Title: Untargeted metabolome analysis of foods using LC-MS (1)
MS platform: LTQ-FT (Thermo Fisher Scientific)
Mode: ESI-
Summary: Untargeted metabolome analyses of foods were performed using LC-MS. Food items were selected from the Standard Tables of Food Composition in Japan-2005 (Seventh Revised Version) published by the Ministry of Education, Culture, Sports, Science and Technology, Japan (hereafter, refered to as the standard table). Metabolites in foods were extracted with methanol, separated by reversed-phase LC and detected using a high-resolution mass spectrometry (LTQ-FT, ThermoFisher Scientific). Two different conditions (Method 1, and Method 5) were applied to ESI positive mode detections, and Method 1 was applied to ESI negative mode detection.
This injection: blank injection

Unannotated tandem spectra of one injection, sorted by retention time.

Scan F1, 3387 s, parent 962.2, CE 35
strong | 565.2	917.9
weak | 772.8	925.9	948.2	652.9	809.8

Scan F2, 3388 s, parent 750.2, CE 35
strong | 715.2	688.3	718.1	727.6	750.1	704.0
weak | 616.1	732.8	728.3	690.0	740.6	741.3	722.7	599.2

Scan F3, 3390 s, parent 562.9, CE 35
strong | 545.0	517.2	516.2	505.1
weak | 527.0	518.8	480.3	525.1	553.9	562.8	331.1	535.9	388.9	427.0

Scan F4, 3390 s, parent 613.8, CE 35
strong | 613.8	604.1	568.7	567.5	517.3	595.9	595.1	570.0	545.3	577.5	519.3	522.1	323.0	546.9

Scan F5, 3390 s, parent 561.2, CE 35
strong | 542.7	515.5	552.3	543.7	498.5	517.0	514.9	519.2	393.9	518.2	501.1	520.1	323.3
weak | 533.0

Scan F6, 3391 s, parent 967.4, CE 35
strong | 921.0	923.4	807.3	676.9	939.5	848.6	755.9	946.8
weak | 947.7

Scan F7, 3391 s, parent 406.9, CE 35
strong | 310.9	388.9
weak | 293.0	398.4	371.1	360.4	361.2	363.1	366.6	342.3	357.8

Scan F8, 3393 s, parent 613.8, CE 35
strong | 567.1	486.1	604.2	524.1	542.3	513.0	605.8	614.2	507.1	568.6	613.5	451.3
weak | 396.1	333.1

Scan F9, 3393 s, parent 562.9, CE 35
strong | 516.7	544.8	428.6	467.3	546.5	460.3	339.1	362.0	500.6	366.0
weak | 472.7	475.3	499.2	523.1

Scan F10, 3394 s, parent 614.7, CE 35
strong | 568.6	597.2	557.7	596.5
weak | 614.8	570.3	396.3	492.7	518.5	528.8	474.2	559.0	441.4	578.0

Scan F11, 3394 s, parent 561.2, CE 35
strong | 543.3	525.3	517.1	518.1	487.6	523.0	465.2	538.1	542.2	539.6	472.0
weak | 511.6	379.2	515.0

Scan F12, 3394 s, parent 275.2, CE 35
strong | 257.2
weak | 230.9

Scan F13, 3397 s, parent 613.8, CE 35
strong | 595.1	596.1	569.4	527.6	568.2	518.4	577.9	501.8
weak | 567.1	570.5	550.2	293.5	355.3	531.0

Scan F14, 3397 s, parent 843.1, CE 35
strong | 826.9	421.2	824.3	820.7	766.7	514.4	693.9	713.1
weak | 796.7	806.0

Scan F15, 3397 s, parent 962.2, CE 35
strong | 944.7	918.5	962.5	740.9
weak | 915.7

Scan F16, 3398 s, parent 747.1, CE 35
strong | 700.8	728.8
weak | 551.6	407.0	524.6	680.3	688.9	647.1	355.1	618.5

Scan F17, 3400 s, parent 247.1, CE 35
strong | 229.2
weak | 231.2

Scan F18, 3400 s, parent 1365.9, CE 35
strong | 1346.1	1297.5

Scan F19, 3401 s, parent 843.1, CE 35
strong | 683.2	828.6	797.6	747.3	804.4	802.2	755.3
weak | 783.1	598.8	753.2

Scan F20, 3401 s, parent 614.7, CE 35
strong | 570.4	458.3	567.7	518.1	550.2	597.0	569.0	615.1	596.2	578.0	419.9	442.3	585.5
weak | 472.7

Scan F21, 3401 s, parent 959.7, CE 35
strong | 788.0	849.2	942.1	913.6	918.7	914.7	922.9
weak | 932.3

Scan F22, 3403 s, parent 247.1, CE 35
strong | 229.1
weak | 231.0

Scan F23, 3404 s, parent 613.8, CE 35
strong | 595.9	586.6	575.3	526.3	567.9	570.0
weak | 583.9	471.2	613.9	595.0	529.6	551.8	566.9

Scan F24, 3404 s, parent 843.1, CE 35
strong | 798.2	806.6	834.9	796.9	804.4	559.1	843.4	823.8	741.4	457.0
weak | 758.2	532.2

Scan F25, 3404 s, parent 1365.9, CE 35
strong | 1347.5	1211.7

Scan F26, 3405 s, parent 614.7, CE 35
strong | 528.1	571.4	572.1	569.8	596.0	569.0	518.3	570.5	588.1	386.1
weak | 403.9	447.3	614.6	294.9

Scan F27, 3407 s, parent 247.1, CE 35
strong | 229.2

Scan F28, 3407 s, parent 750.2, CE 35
strong | 713.8	675.7	712.1	704.2
weak | 731.4	654.9	703.5	730.8	708.9	658.5

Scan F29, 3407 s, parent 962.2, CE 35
strong | 943.9	954.1
weak | 919.0	892.1	862.1	940.5

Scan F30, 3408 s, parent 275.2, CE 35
strong | 257.2
weak | 230.8

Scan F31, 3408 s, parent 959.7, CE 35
strong | 951.2	923.1
weak | 916.0	912.1	897.4	826.5	915.4	827.2

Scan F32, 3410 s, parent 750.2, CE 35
strong | 704.4	731.6
weak | 686.1	681.7	719.7	437.3	723.0	750.5	705.5	646.2	649.6	690.1

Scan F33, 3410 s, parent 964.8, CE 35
strong | 916.4	888.3	539.7	946.4	887.2
weak | 896.6	673.4

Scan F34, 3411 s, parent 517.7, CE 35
strong | 482.3	500.1	471.2	499.2
weak | 481.2	471.8	456.0	420.2	242.9	269.2	448.0	459.1	472.4	425.1

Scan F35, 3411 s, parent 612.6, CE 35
strong | 594.0	612.6	567.0
weak | 595.2	566.1	469.4	305.0	282.1	268.8	596.0	581.7	549.0	565.2	528.1

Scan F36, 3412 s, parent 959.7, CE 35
strong | 912.8	951.1	950.1	944.6	919.3	866.9	928.6	907.5
weak | 832.1

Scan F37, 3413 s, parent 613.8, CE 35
strong | 595.3	604.8
weak | 596.1	584.5	408.3	235.1	380.3	581.5	317.7	545.3	385.2	539.0	568.9	251.2

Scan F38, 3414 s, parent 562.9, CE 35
strong | 544.6	545.4	553.5	541.2	519.5
weak | 177.1	431.2	449.0	506.1	465.6	515.5	446.6	517.3	330.8

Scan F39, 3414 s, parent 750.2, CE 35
strong | 732.1	703.9	733.6	644.9	678.0	462.4	666.2	681.7	734.8	470.4
weak | 691.6	731.2

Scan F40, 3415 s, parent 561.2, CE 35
strong | 515.3	543.1	524.9	516.9	529.7	507.5	539.3	445.5
weak | 487.1	488.1	497.8	543.9	244.0	465.3

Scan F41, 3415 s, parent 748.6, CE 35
strong | 730.0	703.3	552.0	731.1	481.2	364.2	314.2
weak | 739.7	684.0	705.0	701.7

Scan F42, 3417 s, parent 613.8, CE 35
strong | 570.2	522.9

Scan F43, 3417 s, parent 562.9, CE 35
strong | 544.5	526.5	516.3	393.1	517.3	494.7	500.8	373.0	518.0	562.8	389.9	540.8	545.4	543.1

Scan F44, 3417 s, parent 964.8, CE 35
strong | 964.7	942.5	447.4	730.1
weak | 824.6	944.6	779.0	937.0	918.9

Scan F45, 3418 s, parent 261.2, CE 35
strong | 243.2
weak | 215.0

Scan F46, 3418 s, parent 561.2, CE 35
strong | 542.8	515.2	497.3
weak | 541.5	519.3	501.1	414.9	515.8	525.3	213.7	341.0	544.2	325.4	500.2

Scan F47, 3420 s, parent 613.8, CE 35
strong | 595.7	605.3
weak | 613.9	597.0	604.4	545.0	518.1	519.8	558.1	449.5	568.0	371.3	567.2	585.7

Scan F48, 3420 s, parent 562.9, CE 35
strong | 553.7	544.6	516.7	518.8	421.6	414.5	545.3	430.5	494.6	466.6	517.3	507.2	526.5	447.3

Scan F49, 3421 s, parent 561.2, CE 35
strong | 544.2	523.1	553.5	499.3	429.4	415.0	514.7	517.2	543.1	483.1	477.2	465.3	259.4	497.5

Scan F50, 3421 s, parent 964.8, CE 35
strong | 941.2	692.5	493.5	791.8	883.0	867.5
weak | 946.0	955.3	902.5

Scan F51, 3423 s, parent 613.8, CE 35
strong | 553.9	567.4	596.8	599.9	570.0	585.2	517.2	613.7	594.8	540.3	578.2	471.0
weak | 392.0	518.0

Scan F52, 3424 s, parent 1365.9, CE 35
strong | 1366.2	1295.3

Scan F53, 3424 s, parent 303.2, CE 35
strong | 285.2
weak | 267.2	259.1	257.1	269.0

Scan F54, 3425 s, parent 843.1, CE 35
strong | 823.8	796.6	798.6	454.9	774.4	785.5	555.0	826.2	806.2	801.0
weak | 822.3	369.4	799.8	815.6

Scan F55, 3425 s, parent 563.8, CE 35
strong | 564.1	517.4	545.8	546.7	487.5	554.6	495.7	507.4	491.3	542.0
weak | 201.8	537.2	289.2	518.2

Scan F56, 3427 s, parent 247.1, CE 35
strong | 229.1

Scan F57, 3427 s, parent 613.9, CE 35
strong | 567.0	581.2	575.0	569.8	595.1
weak | 532.8	597.0	438.0	543.5	525.3	578.1	461.4	411.4	294.8

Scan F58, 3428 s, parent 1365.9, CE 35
strong | 1346.2	490.7	1206.1

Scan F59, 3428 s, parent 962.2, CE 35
strong | 945.0	962.3	915.9
weak | 920.3	942.6	904.6

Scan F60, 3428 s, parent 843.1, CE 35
strong | 824.9	806.5	690.6	831.3	700.7	813.3	631.3
weak | 778.7	758.0	823.6	501.3	798.9	799.5	821.8
